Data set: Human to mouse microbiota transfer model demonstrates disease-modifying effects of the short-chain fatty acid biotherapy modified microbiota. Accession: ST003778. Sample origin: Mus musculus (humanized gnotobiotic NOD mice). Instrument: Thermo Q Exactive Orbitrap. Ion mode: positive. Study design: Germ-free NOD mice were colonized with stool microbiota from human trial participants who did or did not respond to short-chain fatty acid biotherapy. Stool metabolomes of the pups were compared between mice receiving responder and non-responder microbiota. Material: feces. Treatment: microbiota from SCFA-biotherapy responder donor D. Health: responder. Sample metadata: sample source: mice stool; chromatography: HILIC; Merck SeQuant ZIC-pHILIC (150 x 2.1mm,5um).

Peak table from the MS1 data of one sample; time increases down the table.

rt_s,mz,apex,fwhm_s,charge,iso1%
230,872.5437,1.2e6,27,-,-
231,317.2442,2.0e6,16,-,-
231,454.2613,1.2e6,11,-,-
231,181.1228,1.0e6,5,-,-
231,237.1489,9.8e5,53,-,-
232,570.3601,1.8e6,43,-,-
232,358.1324,1.7e6,14,-,-
232,633.3527,1.6e6,33,-,-
232,533.3411,1.5e6,39,-,-
232,384.2146,1.1e6,10,-,-
232,507.3696,1.0e6,6,-,-
232,530.3706,9.6e5,28,-,-
233,158.1543,3.0e6,27,-,-
233,471.3105,1.1e6,44,-,-
233,461.3274,1.1e6,46,-,-
233,485.3268,1.0e6,63,-,-
234,505.3742,2.0e6,26,-,-
234,456.3562,1.3e6,41,-,-
235,569.3398,2.0e6,53,-,-
235,379.2473,1.6e6,51,-,-
235,561.2925,1.5e6,34,-,-
235,548.3510,1.4e6,34,-,-
235,502.3530,1.3e6,30,-,-
235,466.3217,1.2e6,21,-,-
236,151.0968,2.9e6,13,-,-
236,406.2348,2.1e6,16,-,-
237,584.3263,2.8e6,34,-,-
237,414.1936,2.2e6,14,-,-
237,217.1076,1.7e6,19,-,-
237,317.2106,1.4e6,75,-,-
237,696.4363,1.3e6,42,-,-
237,133.0862,1.2e6,11,-,-
237,309.2794,1.2e6,58,-,-
237,399.3269,9.6e5,7,-,-
238,464.3124,1.5e6,49,-,-
239,378.2387,2.9e6,23,-,-
239,228.1962,2.7e6,25,-,-
239,521.3428,2.3e6,55,-,-
239,287.1982,1.2e6,25,-,-
239,267.1595,1.1e6,29,-,-
239,525.2714,1.0e6,24,-,-
239,149.1329,1.0e6,74,-,-
239,316.3215,1.0e6,61,-,-
240,522.3543,4.6e6,51,-,-
240,288.2902,4.0e6,52,-,-
240,585.2921,3.7e6,44,-,-
240,234.1491,3.6e6,18,-,-
240,524.3698,3.0e6,51,-,-
240,589.3012,2.5e6,35,-,-
240,680.5210,2.1e6,49,-,-
240,353.2082,1.3e6,59,-,-
240,400.1790,1.3e6,16,-,-
240,724.4509,1.3e6,54,-,-
240,508.3694,1.0e6,65,-,-
240,568.3420,3.9e6,48,-,-
240,363.1956,2.7e6,25,-,-
240,289.2378,2.6e6,15,-,-
240,441.3057,1.8e6,24,-,-
240,291.1742,1.7e6,14,-,-
240,658.9137,1.5e6,21,-,-
240,503.2883,1.3e6,35,-,-
240,467.3037,1.3e6,42,-,-
240,740.4633,1.2e6,24,-,-
240,203.1436,1.2e6,32,-,-
240,585.3320,1.1e6,40,-,-
240,544.3423,1.0e6,37,-,-
241,163.1333,2.7e6,22,-,-
241,305.2496,1.9e6,78,-,-
241,249.1490,1.6e6,42,-,-
241,265.1804,1.2e6,74,-,-
241,233.1322,1.0e6,15,-,-
241,474.3024,1.0e6,10,-,-
242,412.1786,3.2e6,43,1,23
242,303.2303,2.8e6,39,-,-
242,271.2274,2.7e6,18,-,-
242,480.3083,1.9e6,48,-,-
242,525.3771,1.4e6,62,-,-
242,239.1645,1.0e6,34,-,-
243,374.2294,2.2e6,19,-,-
243,433.3318,1.8e6,69,-,-
243,478.2925,1.8e6,48,-,-
243,352.2236,1.7e6,15,-,-
243,341.2106,1.7e6,56,-,-
243,429.2057,1.6e6,25,-,-
243,586.2967,1.3e6,24,-,-
243,436.2447,1.2e6,32,-,-
243,490.3550,1.1e6,63,-,-
243,784.4906,1.1e6,46,-,-
244,398.1800,2.7e6,15,-,-
244,253.2167,2.0e6,20,-,-
244,464.4115,9.5e5,31,-,-
245,412.2701,2.3e6,55,1,36
245,289.2133,1.3e6,19,-,-
245,608.3863,1.1e6,43,-,-
245,313.2742,1.1e6,20,-,-
246,341.2689,2.7e6,45,-,-
246,841.4815,1.8e6,43,-,-
246,438.2978,1.5e6,43,-,-
246,564.3594,1.4e6,24,-,-
246,652.4132,1.2e6,40,-,-
